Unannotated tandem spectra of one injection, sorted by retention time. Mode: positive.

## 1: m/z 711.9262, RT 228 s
709.4471 9999,
711.9250 8969,
133.0847 8261,
193.0508 5869,
89.0573 4838,
709.9597 3332,
237.0748 3008,
703.4248 2715,
700.9276 2566,
177.1100 2389,
704.4274 2065,
87.0422 2035,
178.1148 1947,
369.1472 1828

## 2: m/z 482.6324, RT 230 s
89.0586 9999,
133.0847 5859,
177.1111 2549,
166.0884 2402,
188.1040 2224,
221.1358 2159,
232.1274 2142,
124.0810 2110,
155.1001 1899,
144.0760 1835,
199.1242 1493,
243.1535 1477,
87.0423 1330,
102.0665 1330

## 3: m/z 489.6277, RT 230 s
89.0582 9999,
133.0861 9320,
177.1112 7187,
221.1362 5390,
188.1031 4609,
166.0920 3464,
144.0765 3125,
199.1223 2812,
102.0657 2785,
124.0806 2396,
146.0923 2369,
168.1099 1822,
155.0976 1771,
254.1480 1666

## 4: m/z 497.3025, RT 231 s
89.0583 9999,
133.0835 9506,
177.1103 5180,
124.0806 3159,
166.0860 2856,
199.1253 2636,
144.0737 2225,
155.0983 1813,
188.1013 1786,
87.0423 1689,
210.1176 1456,
134.0879 1195,
156.1039 961,
117.0871 934

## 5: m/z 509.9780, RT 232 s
89.0579 9999,
133.0852 7411,
177.1105 5380,
166.0877 3352,
199.1271 1937,
155.0969 1712,
221.1396 1638,
144.0773 1620,
254.1396 1564,
91.0751 1452,
232.1333 1452,
265.1703 1210,
283.1671 1136,
146.0930 1061

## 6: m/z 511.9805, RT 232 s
133.0848 9999,
89.0587 8730,
177.1113 8632,
155.0978 5458,
80.0544 4658,
124.0808 3806,
221.1378 3388,
210.1145 3205,
166.0898 2837,
243.1497 2754,
215.1257 2654,
199.1246 2470,
188.1002 2320,
265.1599 2203

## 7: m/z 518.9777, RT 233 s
133.0836 9999,
177.1131 9688,
89.0586 7075,
210.1158 4278,
221.1358 4056,
166.0877 3874,
276.1554 3830,
155.0988 3560,
232.1276 3512,
188.1029 2973,
80.0539 2703,
222.1342 2568,
259.1398 2568,
124.0773 2478

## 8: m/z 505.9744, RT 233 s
133.0854 9999,
177.1091 5634,
89.0581 5112,
155.0974 4575,
80.0536 2184,
221.1370 2184,
188.1033 2131,
146.0923 1889,
124.0798 1456,
134.0865 1438,
87.0456 1213,
144.0804 1040,
175.0961 1022,
199.1251 1022

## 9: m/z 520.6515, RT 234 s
133.0846 9999,
89.0589 8647,
177.1111 5981,
221.1377 3845,
199.1224 3112,
80.0539 1980,
124.0796 1969,
155.0988 1866,
87.0418 1422,
175.0999 1329,
265.1620 1196,
210.1119 1062,
146.0925 928,
168.1094 907

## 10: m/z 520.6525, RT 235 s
133.0840 9999,
177.1104 7939,
89.0585 7924,
102.0687 3164,
199.1245 2578,
221.1384 2142,
124.0785 2060,
155.0968 2019,
87.0426 1664,
80.0538 1350,
144.0735 1323,
219.1184 1091,
518.2890 1037,
243.1502 1023

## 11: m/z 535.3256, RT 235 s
133.0837 9999,
177.1113 6752,
89.0582 6454,
221.1399 6142,
199.1243 3122,
102.0663 2876,
146.0948 2561,
124.0803 2544,
243.1527 2263,
155.0989 2087,
91.0754 1509,
164.1015 1438,
87.0453 1404,
117.0893 1404

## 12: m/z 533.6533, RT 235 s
133.0848 9999,
89.0579 8490,
177.1114 3608,
155.0981 2881,
102.0666 1734,
124.0803 1678,
199.1248 1496,
166.0910 1482,
221.1351 1035,
210.1176 979,
295.6977 951,
87.0446 895,
80.0530 839,
188.1043 839

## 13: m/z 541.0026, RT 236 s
89.0584 9999,
133.0840 7763,
177.1108 6650,
221.1379 3776,
124.0769 3696,
166.0879 3430,
155.0978 3137,
215.1276 2367,
111.0710 1835,
232.1312 1489,
526.2971 1489,
538.3163 1489,
280.1595 1437,
305.1613 1383

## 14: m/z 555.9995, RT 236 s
89.0581 9999,
133.0855 8983,
177.1111 4902,
215.1247 3833,
166.0894 2888,
87.0425 2068,
549.9910 1925,
276.1545 1817,
541.3285 1622,
210.1143 1550,
124.0767 1372,
144.0798 1355,
146.0925 1337,
188.0990 1337

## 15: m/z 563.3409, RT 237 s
89.0589 9999,
133.0840 9384,
177.1111 5502,
155.1012 2544,
327.2042 2134,
243.1500 1980,
235.7940 1876,
221.1361 1748,
166.0854 1722,
87.0417 1490,
103.0783 1362,
199.1203 1337,
188.1008 1311,
146.0940 1234

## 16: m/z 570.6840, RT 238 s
89.0589 9999,
177.1103 5761,
133.0850 4575,
221.1376 2639,
199.1210 2252,
215.1285 2179,
166.0944 2009,
254.1407 1694,
144.0774 1647,
155.0963 1356,
243.1432 1258,
146.0921 1186,
563.0004 1186,
569.0220 1162

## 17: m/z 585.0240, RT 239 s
133.0834 9999,
89.0600 2561,
276.1541 2318,
272.8342 2145,
146.0940 2041,
177.1071 1937,
163.1028 1799,
131.0670 1626,
188.1002 1626,
254.1396 1557,
147.0665 1522,
214.0027 1522,
234.1148 1454,
148.0585 1418

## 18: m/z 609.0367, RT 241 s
180.1023 9999,
133.0850 7343,
303.1700 7089,
89.0598 6772,
177.1074 3986,
155.0972 3449,
124.0782 3291,
199.1263 3005,
301.1533 2754,
102.0659 2658,
317.0770 2247,
219.1250 1961,
319.1658 1867,
265.1634 1836

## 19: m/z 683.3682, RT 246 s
391.1859 9999,
266.0996 8222,
303.1688 6742,
393.2025 6464,
268.1145 4087,
250.1050 3996,
194.1140 3371,
133.0844 2863,
345.1808 2193,
209.1064 2055,
204.0972 1893,
126.0917 1825,
293.1743 1778,
683.3624 1755

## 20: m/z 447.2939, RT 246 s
447.2948 9999,
180.0991 1007,
276.0663 794,
430.2816 723,
91.0558 695,
422.6895 539,
343.7756 525,
213.1623 496,
361.1347 482,
391.0999 482,
168.1006 468,
220.1266 468,
413.6950 468,
222.0648 454

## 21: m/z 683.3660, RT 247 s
266.1031 9999,
391.1854 8417,
393.2000 8246,
293.1870 6098,
303.1696 5756,
220.0975 4616,
204.1021 3679,
268.1150 3459,
194.1151 3442,
319.1961 3374,
333.1792 3357,
168.1032 3049,
394.2086 2895,
250.1106 2693

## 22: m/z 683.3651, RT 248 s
266.1017 9999,
391.1888 5683,
393.1980 3747,
293.1846 3645,
683.3651 3381,
303.1684 3235,
268.1135 2763,
329.1821 2534,
194.1130 1990,
392.1897 1926,
595.3553 1581,
319.2048 1361,
250.1057 1278,
375.1927 1267

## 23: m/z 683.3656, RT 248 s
266.1000 9999,
391.1869 8813,
303.1697 6327,
392.1877 4614,
329.1849 4116,
393.1977 3359,
319.1982 2846,
194.1201 2727,
683.3595 2362,
293.1851 2348,
268.1163 1498,
220.0956 1417,
222.1128 1377,
333.1796 1377

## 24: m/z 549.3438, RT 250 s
549.3456 9999,
300.1815 6039,
299.1732 4379,
301.1917 1756,
424.2577 1756,
426.2792 1639,
547.3422 1206,
547.3143 1183,
272.1519 972,
89.0605 960,
225.1393 960,
271.1462 948,
133.0866 890,
227.1527 784

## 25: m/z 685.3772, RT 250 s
266.1003 9999,
391.1871 5668,
303.1712 4721,
393.1997 3703,
293.1827 3628,
204.0986 3537,
194.1153 3073,
268.1150 2998,
250.1073 2519,
631.3475 2384,
683.3620 2353,
319.2031 2248,
178.0853 2114,
685.3782 1723

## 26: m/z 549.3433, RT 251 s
549.3432 9999,
299.1740 5854,
300.1801 5366,
301.1890 1567,
424.2591 1263,
426.2743 914,
425.2661 843,
547.3149 664,
227.1523 524,
427.2733 499,
285.1589 474,
177.1005 334,
240.1570 324,
166.0940 280

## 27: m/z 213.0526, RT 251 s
213.0533 9999,
169.0614 1489,
141.0673 997,
210.9290 518,
119.0505 505,
184.1537 479,
171.0280 439,
116.0556 399,
105.0431 359,
149.9399 332,
169.0256 332,
133.0829 319,
128.0631 306,
157.0619 292

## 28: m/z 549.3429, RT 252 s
549.3430 9999,
300.1819 7646,
299.1747 4575,
301.1861 1693,
425.2627 1427,
424.2574 1262,
426.2765 525,
225.1395 521,
271.1420 508,
547.3278 504,
133.0868 480,
211.1239 361,
241.1678 295,
89.0591 279

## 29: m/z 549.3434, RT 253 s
549.3434 9999,
300.1827 6054,
299.1761 3942,
301.1850 1296,
425.2635 986,
424.2582 654,
225.1381 507,
426.2753 392,
271.1422 388,
547.3558 282,
547.3269 263,
197.1065 260,
241.1667 238,
211.1218 219

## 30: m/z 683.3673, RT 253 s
266.1018 9999,
391.1858 3894,
319.2008 3305,
194.1166 2932,
303.1659 2585,
393.1993 1910,
293.1823 1825,
268.1125 1623,
204.1000 1422,
220.0934 1322,
232.0951 1265,
329.1903 1178,
683.3580 1178,
178.0849 1135

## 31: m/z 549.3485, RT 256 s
300.1819 9999,
299.1738 8627,
301.1867 3049,
225.1351 1918,
425.2707 1534,
426.2743 1469,
424.2635 1319,
133.0855 1104,
227.1521 963,
210.1210 879,
240.1636 776,
177.1126 730,
89.0591 561,
300.1252 552

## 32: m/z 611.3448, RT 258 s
293.1843 9999,
611.3461 8900,
168.1010 5991,
150.0896 3459,
275.1758 3105,
294.1889 1472,
169.1047 498,
609.3537 468,
151.0926 460,
233.1640 453,
276.1783 445,
234.1713 429,
590.3063 406,
108.0796 360

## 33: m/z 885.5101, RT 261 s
885.5110 9999,
343.1637 5639,
635.3497 3237,
760.4411 3205,
883.5305 2307,
758.3960 1955,
699.3801 1571,
438.1857 1410,
580.2995 1346,
593.3378 1315,
882.4829 1250,
468.2571 1218,
713.4158 1218,
805.2272 1218

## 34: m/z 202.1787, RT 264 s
202.1821 9999,
174.1824 3261,
184.1716 1556,
184.2147 596,
79.0502 546,
95.0878 513,
128.1165 464,
156.1772 397,
83.0201 364,
143.0865 364,
185.7793 315

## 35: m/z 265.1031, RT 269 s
265.1027 9999,
252.0736 1229,
255.1105 1229,
237.0774 1163,
195.9753 1096,
198.0695 964,
151.0755 930,
190.1140 864,
173.1520 831,
263.1597 797,
203.1791 731,
224.9342 631,
259.0222 631,
242.0098 532

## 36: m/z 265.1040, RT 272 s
265.1044 9999,
236.1415 1120,
157.0358 948,
74.9312 718,
117.0350 690,
118.0838 575,
217.1528 575,
97.1004 546,
227.0279 546,
171.0773 517

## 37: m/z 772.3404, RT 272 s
385.0928 9999,
595.3444 6611,
772.3325 5082,
193.0477 3686,
118.0847 1993,
429.1163 1594,
596.3425 1528,
285.1532 1462,
612.9946 1395,
485.1728 1362,
726.3493 1362,
377.2384 1295,
582.2610 1229,
416.3000 1096

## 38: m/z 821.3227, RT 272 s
821.3250 9999,
147.0796 1134,
387.0956 1056,
221.0757 980,
379.0820 980,
524.2084 980,
342.0483 953,
441.2695 953,
689.3803 928,
751.6823 876,
360.0821 850,
582.3157 850,
643.9329 850,
656.2318 850

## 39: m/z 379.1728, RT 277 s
379.1740 9999,
319.1526 2042,
119.0910 1021,
339.1383 942,
321.1739 916,
93.0712 864,
201.1637 785,
259.1277 785,
227.1995 707,
266.1394 707,
225.8805 654,
141.0191 628,
142.0763 628,
185.1300 628

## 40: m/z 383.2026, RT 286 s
381.1865 9999,
121.0990 3986,
321.1687 3681,
269.0262 1487,
323.1419 1418,
244.1834 1284,
203.1492 1216,
362.1275 1216,
289.2627 1182,
161.1292 1149,
251.0704 1149,
95.0469 1115,
255.8332 1115,
263.1649 1115

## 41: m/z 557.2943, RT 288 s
557.2942 9999,
117.0901 1691,
555.2350 1439,
541.3970 1277,
305.1912 828,
273.0157 684,
308.1284 684,
370.9876 576,
245.0205 521,
87.0416 503,
182.0570 503,
160.1170 485,
555.1577 485,
381.1964 467

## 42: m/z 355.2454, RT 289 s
355.2455 9999,
204.0167 580,
241.0070 343,
245.0750 299,
317.1862 299,
95.0846 290,
109.0988 290,
165.0935 290,
175.1105 281,
337.1824 281,
353.2490 281,
215.1519 272,
338.2440 255,
332.9995 246

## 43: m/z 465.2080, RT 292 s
465.2112 9999,
245.0787 5327,
242.2798 2245,
349.1769 1540,
405.1889 1279,
246.0779 1201,
101.0622 1018,
137.0971 940,
201.1354 940,
149.0238 887,
178.0603 887,
107.0882 862,
369.6951 809,
261.1181 783

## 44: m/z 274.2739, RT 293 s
274.2758 9999,
256.2626 1428,
88.0766 1354,
206.1215 1203,
231.1451 902,
193.0669 702,
223.0444 702,
224.1208 652,
107.0871 601,
232.9124 526,
154.1109 451

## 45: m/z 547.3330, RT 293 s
422.2434 9999,
423.2473 3557,
255.1507 2935,
334.1871 1344,
231.1315 1244,
545.3253 1169,
334.2196 1045,
405.2394 1020,
211.1245 920,
498.3226 871,
545.2440 871,
126.0190 846,
251.8579 796,
428.2258 796

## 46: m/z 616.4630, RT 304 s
540.0138 9999,
247.9299 9115,
616.4654 8920,
243.9403 7460,
274.9327 5922,
212.9145 5732,
329.9565 5615,
245.9383 5463,
331.9498 5385,
393.9694 5268,
175.1357 4921,
413.9751 4692,
290.9251 4423,
246.9219 4270

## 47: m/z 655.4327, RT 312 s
371.2575 9999,
389.2659 7363,
325.2557 4467,
353.2452 2597,
147.1163 2113,
98.9833 1938,
372.2602 1858,
355.2640 1548,
326.2533 1333,
373.2707 1305,
309.2550 1238,
391.2834 1211,
145.0992 1117,
343.1332 1050

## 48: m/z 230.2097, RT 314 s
230.2101 9999,
202.2163 3940,
212.1983 1615,
228.2866 478,
184.2070 388,
203.2200 375,
111.1131 336,
208.9992 323

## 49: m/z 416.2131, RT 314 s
119.0842 9999,
135.0795 1782,
120.0888 1621,
281.1335 454,
107.0837 415,
147.0579 371,
391.1408 337

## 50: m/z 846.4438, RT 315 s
415.2137 9999,
119.0836 8080,
437.2010 4555,
432.2359 3222,
89.0586 2138,
120.0862 1999,
416.2136 1389,
805.0834 1194,
459.2448 1111,
197.1178 1055,
331.0483 1000,
484.1642 1000,
265.1772 972,
745.3306 972

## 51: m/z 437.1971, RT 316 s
437.1913 9999,
430.1317 1348,
369.0978 1128,
363.2946 1066,
432.2170 1066,
208.8851 972,
266.8918 972,
345.0027 909,
158.0909 878,
412.1220 878,
81.0677 846,
123.1154 815,
211.1325 815,
297.1207 815

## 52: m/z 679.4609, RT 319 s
679.4625 9999,
87.0431 552,
357.1532 462,
371.1585 351,
623.2657 351,
571.9026 321,
343.2003 311,
177.1141 301,
167.0070 291,
387.1346 291,
445.2370 291,
119.0858 281,
167.1149 281,
235.1170 281

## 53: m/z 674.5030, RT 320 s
674.5079 9999,
233.1777 4675,
357.1519 4213,
175.1272 3379,
89.0571 3239,
343.1292 3103,
360.1573 2500,
515.2979 1898,
671.3488 1805,
225.1687 1759,
359.1341 1666,
420.6696 1666,
657.4683 1620,
220.1397 1573

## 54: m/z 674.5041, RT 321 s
674.5090 9999,
357.1486 1983,
671.3333 1943,
120.0915 1903,
86.8876 1821,
657.4830 1741,
670.8881 1700,
233.1797 1660,
672.4079 1578,
175.1287 1538,
534.6387 1498,
256.1837 1417,
337.0411 1417,
233.1398 1377

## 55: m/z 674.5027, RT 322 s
674.4965 9999,
175.1311 4472,
657.4797 2719,
359.1518 2280,
672.3717 2106,
358.1546 1974,
357.1439 1886,
657.4366 1886,
245.0923 1842,
658.4594 1710,
181.1409 1666,
233.1743 1622,
199.1451 1578,
238.0962 1535

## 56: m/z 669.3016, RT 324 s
357.1470 9999,
359.1404 901,
429.2063 880,
487.3860 837,
337.1711 794,
604.3576 751,
315.1893 729,
358.1612 708,
441.2212 708,
666.7446 708,
189.1044 687,
128.0538 644,
169.0974 644,
445.2578 644

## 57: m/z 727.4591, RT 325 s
415.2821 9999,
416.2868 3315,
433.2954 1703,
357.2812 1442,
724.3123 1192,
725.3387 874,
414.2650 783,
605.2918 659,
413.2502 613,
410.3142 601,
559.0362 465,
417.2873 443,
411.2811 431,
434.3000 431

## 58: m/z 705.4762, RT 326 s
357.2773 9999,
358.2800 2483,
373.2701 1374,
355.2664 1177,
261.1882 881,
337.2532 865,
356.2689 562,
215.1806 532,
374.2838 509,
177.1609 478,
247.1676 433,
359.2868 433,
163.1452 425,
149.1319 417

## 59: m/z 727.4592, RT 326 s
415.2829 9999,
413.2639 2315,
416.2815 1471,
665.3123 796,
725.3303 771,
433.2898 601,
337.1021 528,
703.3055 520,
414.2705 455,
724.3277 382,
133.0883 349,
375.1976 333,
357.2778 317,
417.2868 317

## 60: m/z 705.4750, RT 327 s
357.2777 9999,
358.2822 4504,
373.2764 3564,
355.2593 2644,
356.2715 881,
161.1312 871,
374.2763 861,
375.2956 842,
338.2586 812,
261.1806 752,
345.2081 703,
119.0836 693,
215.1812 663,
213.1647 643

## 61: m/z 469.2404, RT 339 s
469.2389 9999,
155.0063 1534,
409.2242 1315,
467.2552 1315,
347.2130 1205,
238.1636 1014,
107.0855 931,
199.1587 931,
245.0143 931,
137.1288 904,
133.0751 876,
229.1511 850,
83.0836 822,
131.0860 822

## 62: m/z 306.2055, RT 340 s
244.1667 9999,
306.2023 7934,
229.1481 3237,
245.1664 2320,
230.1492 1376,
169.8738 1031,
180.0824 1003,
229.2123 974,
260.0838 888,
304.3057 888,
202.0779 831,
146.0968 802,
223.1096 745,
284.1212 745

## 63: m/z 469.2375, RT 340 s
469.2374 9999,
349.1898 1223,
108.1035 1040,
222.1505 1009,
451.8126 1009,
108.0827 978,
199.1314 978,
151.1027 887,
297.2608 887,
325.1244 887,
175.1446 856,
202.9702 826,
287.9725 826,
201.1624 795

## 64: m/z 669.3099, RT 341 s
669.3113 9999,
667.3347 4350,
609.2827 2719,
607.3092 1839,
549.2743 1209,
429.2241 1157,
427.2502 1025,
489.2423 775,
547.2916 736,
608.3035 684,
369.1955 604,
372.1925 604,
240.1264 591,
345.2187 591

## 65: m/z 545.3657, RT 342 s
545.3699 9999,
200.1746 1932,
89.0570 1322,
93.0658 1322,
132.1000 1152,
290.1647 1119,
213.1644 1084,
431.1351 1084,
331.1767 1051,
345.1377 1051,
129.0719 1017,
458.2216 1017,
114.0899 983,
259.2476 983

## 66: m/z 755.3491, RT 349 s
755.3500 9999,
753.3665 8393,
133.0839 2812,
373.2381 2317,
635.3010 1820,
221.1352 1466,
575.2950 1395,
695.3440 1395,
454.2723 1277,
696.3220 1252,
253.1996 1205,
694.3427 1182,
143.0821 1111,
131.0852 1088

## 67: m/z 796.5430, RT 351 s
796.5454 9999,
793.4862 2185,
454.2926 1584,
427.2061 1006,
412.2081 835,
757.1027 835,
191.1865 792,
691.5666 750,
117.0659 728,
585.2627 728,
695.0865 728,
475.2245 707,
682.9997 707,
730.2778 707

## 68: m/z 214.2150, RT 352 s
214.2174 9999,
195.0667 599

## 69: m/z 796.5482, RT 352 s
796.5488 9999,
371.1579 886,
257.9710 832,
188.0992 651,
640.4138 651,
154.1105 615,
715.8564 597,
793.4810 597,
793.5207 597,
133.0837 579,
231.1350 579,
371.2405 579,
747.4828 579,
748.9258 579

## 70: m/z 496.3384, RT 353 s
496.3416 9999,
184.0722 7094,
417.7362 2715,
104.1037 2333,
133.0855 2333,
221.1375 2300,
124.9991 1661,
177.1085 1565,
166.0859 1470,
232.1279 1214,
487.3111 1182,
259.2062 1118,
417.2435 1118,
97.0624 991

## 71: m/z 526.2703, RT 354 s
526.2662 9999,
465.2449 7055,
345.2006 4324,
405.2283 3990,
523.2900 3263,
511.3811 2823,
89.0578 2535,
147.1139 2519,
406.2311 2352,
133.0829 1972,
203.1781 1851,
177.1119 1761,
371.2224 1685,
466.2509 1563

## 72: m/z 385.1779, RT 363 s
385.1810 9999,
343.2143 1213,
130.0856 652,
267.1999 652,
159.0801 629,
263.1109 584,
295.0720 584,
321.3201 539,
342.2084 539,
360.2318 517,
203.1786 494,
244.1398 472,
308.2584 472,
279.0408 449

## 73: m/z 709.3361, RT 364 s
709.3445 9999,
649.3300 1994,
145.0969 1394,
199.1484 1202,
706.4777 1130,
297.2457 1106,
555.3753 1081,
707.3680 1034,
469.2542 1009,
471.2476 937,
360.1815 889,
601.3379 889,
649.2566 889,
706.8049 889

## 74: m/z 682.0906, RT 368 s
133.0849 9999,
89.0577 7035,
682.0811 6313,
680.4313 5849,
385.1784 5180,
177.1098 3969,
679.4516 3632,
85.1000 3454,
678.9408 3247,
680.1024 2551,
495.2622 2423,
289.6903 2397,
679.9487 2165,
676.4268 1959

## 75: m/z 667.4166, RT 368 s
667.4086 9999,
133.0854 8339,
89.0588 7450,
177.1120 7074,
665.4219 6215,
665.7586 6161,
247.2054 3925,
291.2299 3496,
144.0745 3466,
102.0657 3095,
451.2230 2951,
188.1040 2663,
127.1503 2435,
662.8884 2035

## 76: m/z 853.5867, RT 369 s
853.5886 9999,
89.0598 530,
133.0860 458,
159.1149 379,
730.3885 340,
795.4105 340,
849.6191 340,
183.1099 316,
850.6284 316,
212.1519 308,
291.2310 308,
465.2803 292,
651.3822 292,
117.0917 285

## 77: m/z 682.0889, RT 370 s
133.0844 9999,
682.0876 7695,
89.0588 7358,
680.4388 5854,
177.1125 3393,
291.2279 3127,
247.2049 3115,
680.1052 2824,
121.0629 2387,
674.4171 2242,
210.1134 1817,
539.2776 1794,
407.2009 1648,
254.1467 1564

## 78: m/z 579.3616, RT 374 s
133.0847 9999,
89.0591 8622,
177.1122 7128,
85.0998 4414,
121.0636 2846,
247.2032 2514,
579.3596 2441,
166.0906 2409,
291.2307 2297,
407.2035 2192,
451.2290 2154,
210.1159 1837,
572.0256 1625,
147.0798 1594

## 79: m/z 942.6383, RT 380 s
942.6362 9999,
89.0582 3305,
291.2306 3003,
133.0842 2566,
247.2032 1866,
177.1105 1220,
939.4135 1199,
861.4948 1136,
940.5603 814,
87.0406 782,
292.2309 740,
641.3643 740,
209.1149 730,
939.5490 626

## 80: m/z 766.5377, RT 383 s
766.5328 9999,
133.0855 3130,
177.1106 2185,
247.2036 1913,
291.2323 1826,
89.0582 1727,
763.5168 1241,
764.5223 893,
763.4308 678,
749.5089 591,
211.1320 574,
292.2385 493,
147.0701 458,
685.3817 435

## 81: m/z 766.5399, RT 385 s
766.5303 9999,
133.0837 3869,
89.0582 3479,
247.2071 2817,
763.5197 1988,
291.2326 1941,
763.9680 1243,
750.5015 1172,
749.5077 1077,
335.2547 994,
764.4316 970,
177.1220 900,
763.4232 840,
305.2474 710

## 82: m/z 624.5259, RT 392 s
323.2549 9999,
622.0293 8813,
324.2581 1936,
540.0050 588,
245.9352 326

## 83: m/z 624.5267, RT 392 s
622.0286 9999,
323.2546 7826,
324.2585 1459,
540.0049 673,
393.9703 380,
477.9882 359,
475.9919 339,
245.9356 322,
558.0140 313

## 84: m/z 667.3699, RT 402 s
667.3673 9999,
665.3892 1609,
607.3475 1572,
367.2549 1562,
608.3494 1311,
427.2845 1246,
664.4562 1163,
487.2950 976,
547.3247 930,
488.3053 865,
321.2371 809,
545.3466 660,
325.2691 642,
664.4037 632

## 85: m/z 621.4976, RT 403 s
321.2394 9999,
322.2419 2148,
540.0051 702,
245.9355 363,
558.0161 335

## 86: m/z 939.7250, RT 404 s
343.2220 9999,
344.2246 1913,
641.4755 1882,
642.4786 723,
937.4749 583

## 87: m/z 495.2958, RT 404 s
495.2954 9999,
435.2697 3283,
375.2547 1284,
493.3113 1232,
175.1021 590,
433.2950 431,
376.2092 410,
243.1399 400,
107.0825 379,
493.5524 379,
436.2352 368,
436.2748 358,
437.2978 347,
254.1384 337

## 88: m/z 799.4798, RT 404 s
799.4871 9999,
796.5443 3386,
795.5328 3088,
713.3734 1313,
321.2491 1129,
133.0811 1083,
545.3102 1014,
553.3041 1014,
797.5336 1014,
750.9534 968,
795.4616 922,
183.1169 876,
217.1580 876,
394.1886 853

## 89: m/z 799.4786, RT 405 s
799.4816 9999,
795.5358 3950,
796.5515 2568,
133.0853 1304,
252.1513 1167,
321.2442 1128,
89.0580 1012,
615.4069 973,
796.8276 973,
797.5575 914,
124.0777 895,
379.2853 875,
796.4893 856,
325.2742 817

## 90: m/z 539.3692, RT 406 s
537.2473 9999,
530.3599 9926,
177.1101 8905,
221.1371 5766,
282.2908 5620,
89.0582 5546,
133.0847 5253,
345.2462 4526,
199.1236 4379,
439.2604 4233,
166.0891 3650,
418.8718 3503,
419.2227 3503,
90.0632 3430

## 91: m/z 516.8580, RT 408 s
89.0578 9999,
516.8544 5273,
177.1096 4409,
133.0853 3491,
508.8439 3413,
508.3433 3386,
232.1279 2494,
323.2327 2257,
375.1973 2231,
254.1478 1916,
515.3184 1864,
199.1257 1837,
188.1062 1784,
265.1672 1522

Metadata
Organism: Homo sapiens
Mass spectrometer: maXis impact HD
Preparation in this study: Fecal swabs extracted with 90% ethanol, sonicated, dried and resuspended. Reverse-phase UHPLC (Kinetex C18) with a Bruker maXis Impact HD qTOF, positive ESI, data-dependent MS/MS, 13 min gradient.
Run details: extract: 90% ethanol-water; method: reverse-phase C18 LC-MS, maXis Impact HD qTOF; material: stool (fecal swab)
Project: American Gut Phase 1 - Metabolomics
